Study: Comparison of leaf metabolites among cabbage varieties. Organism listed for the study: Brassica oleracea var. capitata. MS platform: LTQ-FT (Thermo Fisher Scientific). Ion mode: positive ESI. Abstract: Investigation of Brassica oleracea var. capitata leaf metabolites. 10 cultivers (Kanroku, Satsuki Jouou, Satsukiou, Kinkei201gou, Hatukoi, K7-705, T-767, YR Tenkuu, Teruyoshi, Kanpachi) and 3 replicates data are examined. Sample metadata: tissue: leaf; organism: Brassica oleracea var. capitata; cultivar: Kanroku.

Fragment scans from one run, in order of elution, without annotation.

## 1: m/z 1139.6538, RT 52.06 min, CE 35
1081.0555 ... 12, 1081.6588 ... 100, 1121.0897 ... 4, 1121.7314 ... 39

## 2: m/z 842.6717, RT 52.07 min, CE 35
662.4550 ... 16, 680.5295 ... 100, 824.6072 ... 5

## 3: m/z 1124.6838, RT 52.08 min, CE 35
994.6108 ... 6, 995.6761 ... 7, 1065.6094 ... 50, 1066.6381 ... 100, 1096.7214 ... 4, 1105.8422 ... 12, 1106.6832 ... 24

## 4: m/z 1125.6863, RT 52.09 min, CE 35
995.6880 ... 6, 996.7078 ... 5, 1066.6079 ... 100, 1067.6669 ... 82, 1106.6527 ... 21, 1107.7581 ... 22

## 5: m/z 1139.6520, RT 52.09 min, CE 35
1010.4224 ... 4, 1081.6119 ... 100, 1121.6086 ... 39

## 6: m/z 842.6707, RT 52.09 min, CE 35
662.5283 ... 10, 680.4593 ... 100, 824.7054 ... 9

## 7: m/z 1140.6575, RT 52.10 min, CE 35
1010.4712 ... 4, 1081.6021 ... 82, 1082.6117 ... 100, 1121.6384 ... 30, 1122.6045 ... 42

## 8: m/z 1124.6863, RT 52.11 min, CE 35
994.5000 ... 5, 995.5677 ... 8, 1065.6610 ... 59, 1066.6377 ... 100, 1105.6816 ... 12, 1106.6499 ... 26

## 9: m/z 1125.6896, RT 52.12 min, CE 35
995.8145 ... 5, 996.6508 ... 5, 1039.6018 ... 4, 1066.6067 ... 98, 1067.6368 ... 100, 1106.6499 ... 21, 1107.6687 ... 24

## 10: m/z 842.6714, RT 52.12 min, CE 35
662.6707 ... 13, 679.8162 ... 8, 680.4928 ... 100, 824.7635 ... 11

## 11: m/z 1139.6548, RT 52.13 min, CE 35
1081.5713 ... 100, 1121.6393 ... 38

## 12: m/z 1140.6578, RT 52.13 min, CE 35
1010.5186 ... 4, 1081.6080 ... 100, 1082.6011 ... 87, 1121.6356 ... 36, 1122.6790 ... 37

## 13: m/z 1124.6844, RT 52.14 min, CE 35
994.5999 ... 8, 995.5770 ... 7, 1065.6946 ... 100, 1066.6331 ... 87, 1105.6968 ... 21, 1106.6770 ... 22

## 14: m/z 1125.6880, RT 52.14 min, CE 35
995.6700 ... 5, 996.6465 ... 6, 1066.5895 ... 64, 1067.6469 ... 100, 1106.6060 ... 13, 1107.6658 ... 27

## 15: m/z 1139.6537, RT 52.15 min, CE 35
1081.5980 ... 100, 1121.6155 ... 38

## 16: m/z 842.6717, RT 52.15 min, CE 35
662.4950 ... 7, 680.4194 ... 100, 824.5179 ... 12

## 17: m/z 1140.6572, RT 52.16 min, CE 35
1010.5785 ... 4, 1081.6407 ... 100, 1082.6516 ... 78, 1121.6792 ... 37, 1122.6611 ... 33

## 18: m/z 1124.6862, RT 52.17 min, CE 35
994.6733 ... 5, 995.6010 ... 7, 1065.6965 ... 73, 1066.6692 ... 100, 1096.7076 ... 5, 1105.6855 ... 17, 1106.6990 ... 24

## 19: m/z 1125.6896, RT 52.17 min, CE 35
995.6819 ... 8, 996.6472 ... 7, 1065.8839 ... 9, 1066.7079 ... 80, 1067.6453 ... 100, 1106.6854 ... 18, 1107.7069 ... 27

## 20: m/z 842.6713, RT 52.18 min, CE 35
662.6057 ... 14, 679.8900 ... 13, 680.6020 ... 100, 824.5081 ... 6

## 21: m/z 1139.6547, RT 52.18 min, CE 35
1010.5198 ... 4, 1081.5889 ... 100, 1121.5992 ... 41

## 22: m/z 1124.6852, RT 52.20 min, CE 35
994.6459 ... 7, 995.6158 ... 5, 1065.7053 ... 100, 1066.6323 ... 89, 1105.6680 ... 23, 1106.6841 ... 22

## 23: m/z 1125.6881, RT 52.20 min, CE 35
995.6230 ... 5, 996.6270 ... 7, 1039.6248 ... 4, 1066.0914 ... 12, 1066.7312 ... 76, 1067.6409 ... 100, 1106.6365 ... 18, 1107.6960 ... 29

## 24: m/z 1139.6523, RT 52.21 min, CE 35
1010.5936 ... 5, 1081.5710 ... 100, 1121.6340 ... 37

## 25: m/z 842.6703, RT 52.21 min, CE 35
662.5212 ... 17, 680.4685 ... 100

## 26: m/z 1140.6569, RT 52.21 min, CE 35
1010.5153 ... 4, 1011.5787 ... 5, 1081.6699 ... 88, 1082.6521 ... 100, 1121.6287 ... 31, 1122.6252 ... 41

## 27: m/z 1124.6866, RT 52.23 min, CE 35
994.5432 ... 5, 995.6724 ... 8, 1038.6206 ... 4, 1065.6992 ... 63, 1066.6477 ... 100, 1096.7032 ... 4, 1105.6523 ... 14, 1106.6423 ... 26

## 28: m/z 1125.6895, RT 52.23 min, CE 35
995.5991 ... 8, 996.7393 ... 5, 1038.7136 ... 5, 1065.9097 ... 11, 1066.7151 ... 100, 1067.6262 ... 85, 1096.6891 ... 4, 1106.6425 ... 28, 1107.6808 ... 23

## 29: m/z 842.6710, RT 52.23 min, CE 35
644.4992 ... 4, 662.5116 ... 11, 680.4832 ... 100, 824.6623 ... 10

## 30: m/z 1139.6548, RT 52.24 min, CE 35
1010.5732 ... 4, 1081.5676 ... 100, 1121.6125 ... 37
